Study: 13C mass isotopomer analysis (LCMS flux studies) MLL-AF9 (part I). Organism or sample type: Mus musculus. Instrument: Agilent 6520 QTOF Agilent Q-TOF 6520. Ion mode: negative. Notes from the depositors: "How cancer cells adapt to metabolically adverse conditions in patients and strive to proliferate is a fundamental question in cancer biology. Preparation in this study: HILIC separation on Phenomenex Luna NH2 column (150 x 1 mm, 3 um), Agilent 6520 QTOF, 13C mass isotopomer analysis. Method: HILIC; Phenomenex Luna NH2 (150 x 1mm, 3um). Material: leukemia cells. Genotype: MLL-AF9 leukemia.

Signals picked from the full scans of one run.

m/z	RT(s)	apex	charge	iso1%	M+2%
782.503	485	1.3e4	1	48	-
576.490	486	2.6e4	-	-	-
581.507	487	7.4e3	-	-	-
752.537	488	1.6e4	1	49	-
802.566	488	1.2e4	1	51	-
572.481	489	2.6e5	1	38	43
320.124	490	6.4e3	-	-	-
578.498	491	2.0e4	1	50	-
582.511	491	8.8e3	-	-	-
575.483	492	4.0e4	-	-	-
776.557	493	1.5e4	1	42	-
754.536	495	8.9e3	1	39	-
732.482	496	5.1e4	1	42	12
775.549	496	2.9e4	-	-	-
888.600	496	2.1e4	1	50	-
659.548	496	1.2e4	-	-	-
367.243	496	8.4e3	1	27	44
249.031	497	6.3e3	-	-	-
758.498	498	3.8e4	1	44	13
784.513	498	1.1e4	1	43	18
118.050	499	2.8e4	-	-	-
300.039	500	9.1e4	-	-	-
302.035	500	6.9e3	-	-	-
144.045	501	1.3e4	-	-	-
301.037	501	1.1e4	-	-	-
218.074	501	1.0e4	-	-	-
959.569	501	7.2e3	1	69	75
985.579	501	6.2e3	1	50	37
216.068	503	1.8e4	-	-	-
300.995	503	1.2e4	-	-	-
298.988	503	9.3e3	-	-	-
225.024	503	8.5e3	1	12	-
223.018	508	2.7e4	-	-	-
188.049	510	2.9e4	-	-	-
221.011	510	2.4e4	-	-	-
191.054	510	2.2e4	-	-	-
225.022	510	8.5e3	-	-	-
189.048	511	8.2e4	-	-	-
187.041	512	7.4e4	-	-	-
186.044	512	1.7e4	-	-	-
186.112	513	2.0e4	-	-	-
115.020	513	8.0e3	-	-	-
190.054	514	1.3e4	-	-	-
147.066	528	8.7e3	-	-	-
524.298	530	3.3e4	1	31	7
109.040	530	8.8e3	1	8	-
780.548	531	9.2e3	-	-	-
145.061	532	9.8e5	1	6	-
738.508	532	1.3e4	1	55	-
127.051	533	8.6e4	-	-	-
203.020	534	1.3e4	1	9	35
688.492	535	8.4e3	-	-	-
764.527	535	8.4e3	-	-	-
746.512	537	7.9e3	-	-	-
778.553	538	1.7e4	1	51	-
804.566	544	7.8e3	1	48	55
212.022	547	6.4e3	-	-	-
218.102	548	6.3e4	1	11	2
834.529	548	1.7e4	-	-	-
322.076	553	9.5e3	1	23	-
839.400	561	8.2e3	-	-	-
128.034	563	3.1e5	-	-	-
847.645	563	6.2e3	-	-	-
178.050	564	8.0e3	-	-	-
838.397	565	1.7e4	-	-	-
129.038	568	2.0e4	-	-	-
521.107	569	8.4e3	1	39	-
113.035	574	3.6e4	-	-	-
131.045	575	1.9e5	1	6	1
114.019	575	2.3e4	-	-	-
146.046	581	6.4e3	-	-	-
192.032	583	1.7e4	-	-	-
714.507	584	1.1e4	-	-	-
325.032	590	9.7e3	-	-	-
217.082	592	1.8e4	1	17	-
219.090	592	1.4e4	-	-	-
154.061	593	3.0e4	-	-	-
187.071	599	1.9e4	1	11	-
203.066	599	8.5e3	-	-	-
111.019	600	6.4e3	-	-	-
247.040	604	1.3e4	-	-	-
810.528	606	1.5e4	-	-	-
211.000	609	8.2e3	-	-	-
214.047	610	5.1e4	1	9	2
173.056	612	6.6e3	-	-	-
249.032	615	6.3e3	-	-	-
811.532	618	7.4e3	-	-	-
761.516	623	6.6e3	-	-	-
135.029	626	3.5e4	1	7	-
722.512	627	7.5e3	-	-	-
760.513	630	1.6e4	-	-	-
786.528	631	8.7e3	1	48	-
396.140	637	6.9e3	-	-	-
245.042	670	1.0e4	1	10	-
92.927	670	7.0e3	-	-	-
141.016	676	3.9e4	-	-	-
268.800	676	1.3e4	-	-	-
59.014	676	9.8e3	-	-	-
270.797	676	8.3e3	-	-	-
266.803	676	8.1e3	-	-	-
151.025	688	3.4e4	-	-	-
245.042	699	2.3e4	1	12	-
195.050	704	5.4e4	1	8	3
299.022	704	6.4e3	-	-	-
308.098	716	1.7e4	1	16	21
290.087	722	1.5e4	1	19	5
330.918	734	8.2e3	-	-	-
258.920	735	2.4e4	-	-	-
257.924	736	6.4e3	-	-	-
287.051	741	2.5e4	1	18	8
111.019	741	1.2e4	1	10	-
794.547	743	6.5e3	-	-	-
286.911	743	6.0e3	1	22	52
312.907	745	7.8e3	-	-	-
193.034	749	2.6e4	1	7	9
167.020	755	2.1e5	1	7	1
124.014	756	1.3e4	1	7	-
173.103	760	3.6e4	-	-	-
131.082	763	8.3e3	1	7	-
333.059	766	8.8e3	1	13	-
172.957	768	1.3e4	-	-	-
208.933	769	1.2e4	-	-	-
154.946	769	6.8e3	-	-	-
336.897	770	7.0e3	1	26	19
232.924	771	1.8e4	-	-	-
217.002	772	8.9e3	-	-	-
189.987	778	1.4e4	1	7	47
132.029	779	3.6e5	1	6	7
287.048	779	4.5e4	1	13	17
115.003	779	2.4e4	-	-	-
88.041	779	8.9e3	1	10	-
114.019	779	8.5e3	-	-	-
301.064	783	2.5e4	1	17	-
353.028	786	8.4e3	1	19	20
128.034	787	1.5e5	1	8	9
204.003	787	3.2e4	1	9	45
337.060	787	1.7e4	1	15	22
331.046	787	1.5e4	1	15	24
146.045	788	9.9e5	1	7	9
315.079	788	6.2e4	1	15	19
168.026	788	2.3e4	1	8	10
102.055	788	1.0e4	1	13	-
219.969	790	6.7e3	-	-	-
225.985	791	6.6e3	-	-	-
519.109	799	9.6e3	-	-	-
442.133	799	7.7e3	-	-	-
720.060	805	6.6e3	1	43	47
540.052	806	4.1e4	1	26	10
441.131	809	2.3e4	-	-	-
523.076	809	2.2e4	1	31	44
247.040	809	9.7e3	-	-	-
325.031	809	6.5e3	1	30	48
473.084	809	6.0e3	1	35	-
443.129	813	1.0e4	-	-	-
336.897	830	6.3e3	-	-	-
130.888	836	6.1e3	-	-	-
232.924	837	1.6e4	-	-	-
172.957	838	1.3e4	-	-	-
208.933	838	1.1e4	-	-	-
154.946	839	6.3e3	-	-	-
616.234	844	6.9e3	1	31	-
330.918	845	8.7e3	1	31	45
257.924	846	6.9e3	-	-	-
312.907	847	8.3e3	-	-	-
258.920	848	2.8e4	-	-	-
445.052	853	3.2e4	1	21	8
249.050	854	1.7e4	-	-	-
271.104	854	7.6e3	-	-	-
289.114	855	4.9e4	1	14	8
239.033	858	7.5e3	1	6	-
218.034	859	1.6e4	1	8	-
242.078	859	6.4e3	1	11	-
168.042	861	5.9e4	1	5	1
431.226	868	7.7e3	-	-	-
984.465	870	8.6e3	1	56	20
824.379	871	7.9e4	1	41	12
379.998	871	9.1e3	1	19	-
854.390	872	9.1e3	1	47	15
640.139	872	6.5e3	1	25	14
210.087	872	6.5e3	-	-	-
272.087	873	7.8e4	1	13	-
143.045	873	2.1e4	1	9	-
651.107	873	1.1e4	1	27	25
254.077	873	1.1e4	1	15	-
366.038	873	6.9e3	1	23	16
344.030	873	6.8e3	-	-	-
306.075	874	1.8e6	1	13	7
635.140	874	2.1e4	1	28	21
128.034	874	1.5e4	1	8	-
228.097	874	1.2e4	-	-	-
288.065	874	1.1e4	-	-	-
260.087	874	8.5e3	-	-	-
177.032	874	6.9e3	-	-	-
328.057	875	4.7e4	1	15	8
160.006	875	6.3e3	-	-	-
140.010	878	6.3e3	-	-	-
354.051	884	2.3e4	1	25	26
274.087	884	9.3e3	-	-	-
353.047	885	5.0e4	-	-	-
454.109	885	1.1e4	1	29	15
251.058	885	9.0e3	1	13	-
259.126	885	6.5e3	-	-	-
307.099	888	7.2e4	-	-	-
318.075	888	3.7e4	-	-	-
245.112	888	1.3e4	1	14	-
229.134	888	1.2e4	1	20	-
319.083	888	6.6e3	-	-	-
293.114	890	7.7e3	-	-	-
227.092	893	6.1e3	-	-	-
257.077	895	8.4e3	-	-	-
623.161	896	1.1e4	1	32	10
659.137	896	9.3e3	1	37	40
247.090	896	6.3e3	-	-	-
243.062	898	2.3e4	1	13	-
233.076	898	7.9e3	1	12	-
188.056	899	4.0e4	-	-	-
261.072	899	1.2e4	-	-	-
218.066	900	2.9e4	-	-	-
220.072	900	9.9e3	1	12	7
187.096	901	1.5e4	-	-	-
174.040	902	1.5e5	1	9	3
130.050	902	3.8e4	-	-	-
161.045	902	2.6e4	1	10	13
452.166	902	1.3e4	1	25	-
422.155	902	1.0e4	1	26	-
593.149	902	6.6e3	1	35	8
204.049	903	6.0e3	-	-	-
145.052	904	6.7e3	-	-	-
147.029	905	2.2e5	1	6	2
129.019	905	7.4e4	-	-	-
251.004	905	1.2e4	1	12	-
117.016	910	3.2e4	-	-	-
71.014	913	2.7e4	1	11	-
308.991	913	2.5e4	1	19	20
133.013	914	4.6e5	1	6	8
115.003	914	1.4e5	1	6	-
275.020	914	9.8e4	1	15	15
613.138	914	2.4e4	1	29	28
274.024	914	2.3e4	-	-	-
241.143	914	8.7e3	1	13	-
572.078	919	9.1e3	1	33	12
236.987	920	3.2e4	1	14	12
175.039	921	7.1e3	-	-	-
132.028	922	1.1e4	-	-	-
129.018	922	8.3e3	-	-	-
348.086	923	6.0e3	-	-	-
378.096	924	1.7e4	1	22	11
628.055	924	9.9e3	1	39	-
608.080	925	1.2e5	1	50	-
606.073	926	2.3e5	1	32	-
610.087	926	7.5e4	1	48	33
614.104	926	8.6e3	1	33	-
784.148	926	6.8e3	1	37	12
122.906	927	1.3e4	-	-	-
171.064	929	2.2e4	1	9	-
127.075	929	9.5e3	1	8	-
535.035	929	7.2e3	1	23	-
567.053	930	1.5e5	1	48	-
569.059	930	6.5e4	1	60	-
565.046	930	5.1e4	1	48	-
571.066	930	2.5e4	1	34	20
171.005	931	1.4e4	1	11	-
173.011	931	9.6e3	-	-	-
174.937	932	1.6e4	1	7	13
382.098	933	1.4e4	1	30	13
664.116	933	6.6e3	1	34	18
229.010	935	2.4e4	1	25	19
425.079	935	1.1e4	-	-	-
289.032	935	1.1e4	-	-	-
291.038	935	8.4e3	-	-	-
288.949	936	2.0e4	1	13	10
321.048	936	8.4e3	-	-	-
198.953	936	6.4e3	-	-	-
261.028	939	5.6e4	1	12	18
259.021	939	3.8e4	1	20	-
260.024	939	8.2e3	-	-	-
275.088	941	7.2e3	1	19	-
322.044	942	6.1e4	-	-	-
330.919	942	6.0e3	-	-	-
373.099	943	4.0e4	1	19	4
1079.530	944	6.0e3	2	107	-
323.028	947	1.9e5	-	-	-
324.031	947	8.1e4	-	-	-
325.034	947	4.7e4	-	-	-
326.038	947	3.5e4	-	-	-
327.041	947	2.8e4	1	18	-
402.008	947	7.1e3	-	-	-
648.068	947	6.5e3	-	-	-
401.005	948	1.3e4	-	-	-
647.066	948	7.6e3	-	-	-
670.092	949	1.8e4	-	-	-
671.094	949	1.4e4	1	68	53
674.105	949	6.3e3	1	49	-
349.064	950	3.1e4	-	-	-
693.117	950	2.6e4	1	55	31
404.013	950	1.8e4	1	33	57
424.031	950	1.7e4	1	33	21
346.055	951	4.3e5	1	26	11
350.068	951	2.5e4	1	17	3
112.936	951	6.4e3	-	-	-
236.022	955	1.6e4	-	-	-
247.040	959	8.1e3	-	-	-
441.131	960	1.2e4	-	-	-
443.130	960	6.0e3	1	34	-
250.038	962	1.1e4	1	12	-
810.734	964	1.2e4	3	125	-
257.924	964	7.5e3	-	-	-
258.920	967	2.8e4	1	19	-
330.917	968	9.0e3	1	27	-
305.067	970	1.8e4	2	28	-
633.125	971	8.4e3	1	29	23
611.144	972	1.2e5	1	27	17
312.892	979	1.2e4	1	19	-
330.903	979	6.6e3	-	-	-
252.924	980	1.2e4	1	13	-
294.879	980	6.5e3	1	13	-
434.815	980	6.4e3	1	22	56
234.913	981	2.7e4	-	-	-
236.902	981	2.4e4	1	6	-
314.883	981	2.3e4	-	-	-
296.869	981	1.6e4	-	-	-
174.946	982	4.1e4	-	-	-
254.913	982	1.7e4	-	-	-
176.937	982	1.1e4	-	-	-
374.846	982	1.1e4	-	-	-
216.927	982	1.1e4	-	-	-
194.944	982	9.4e3	-	-	-
558.063	983	9.8e3	-	-	-
334.878	984	7.1e3	-	-	-
134.893	986	2.6e4	-	-	-
136.892	986	8.9e3	-	-	-
991.687	990	1.1e4	1	10	-
991.488	990	1.1e4	1	16	-
991.289	990	8.5e3	1	40	-
991.887	991	9.3e3	-	-	-
261.071	999	1.9e4	1	12	-
247.055	1000	3.5e4	1	10	-
229.046	1000	1.6e4	1	10	4
317.098	1001	9.7e3	-	-	-
362.049	1004	6.9e4	1	37	17
303.082	1004	1.1e4	-	-	-
365.059	1004	9.1e3	-	-	-
771.284	1004	7.8e3	1	43	15
366.062	1004	6.5e3	1	21	-
289.066	1006	2.9e4	1	14	-
271.056	1006	1.7e4	-	-	-
232.922	1008	7.4e3	1	19	-
350.049	1017	6.4e3	-	-	-
347.039	1018	6.2e4	1	29	15
411.077	1019	6.2e3	1	30	-
191.019	1020	3.2e5	1	9	22
173.006	1020	7.1e3	1	12	-
147.028	1020	6.0e3	1	20	12
294.992	1021	6.7e4	1	21	28
111.008	1021	2.9e4	-	-	-
129.018	1021	1.3e4	1	17	17
112.011	1021	7.3e3	-	-	-
205.034	1021	6.9e3	1	15	-
113.015	1021	6.7e3	-	-	-
195.031	1021	6.2e3	1	11	-
293.996	1022	1.7e4	-	-	-
204.032	1024	9.5e3	-	-	-
248.023	1024	6.0e3	-	-	-
175.026	1030	2.9e4	1	6	-
157.013	1030	1.5e4	1	8	3
441.131	1032	7.2e3	-	-	-
579.027	1037	6.2e3	-	-	-
742.067	1041	7.0e3	1	33	11
247.040	1047	7.6e3	1	18	-
196.974	1049	9.0e3	-	-	-
543.044	1049	6.9e3	1	26	12
402.010	1061	1.4e4	1	25	-
405.000	1074	7.9e3	-	-	-
403.997	1075	1.6e4	-	-	-
402.994	1076	3.5e4	-	-	-
406.003	1077	6.3e3	-	-	-
426.021	1080	1.9e5	1	25	12
463.977	1080	2.4e4	1	28	19
429.031	1080	1.5e4	-	-	-
499.953	1080	1.4e4	1	28	48
430.034	1080	1.1e4	1	21	-
537.910	1080	8.7e3	1	32	58
462.066	1118	2.4e4	1	31	20
500.021	1118	8.4e3	1	37	28
442.015	1127	6.4e3	1	32	22
543.942	1131	2.2e4	1	26	20
426.021	1131	7.9e3	1	33	15
505.987	1132	5.8e4	1	28	14
563.933	1132	7.1e3	1	41	85
217.002	1133	7.8e3	1	8	-
482.960	1137	8.7e3	1	51	26
276.930	1241	6.1e3	-	-	-
332.914	1315	7.4e3	-	-	-
260.917	1340	7.1e3	-	-	-
258.919	1342	5.3e4	-	-	-
259.919	1343	9.9e3	-	-	-
330.917	1356	1.4e4	1	30	-
257.923	1365	1.4e4	-	-	-
276.930	1370	7.3e3	-	-	-
312.906	1423	1.3e4	-	-	-
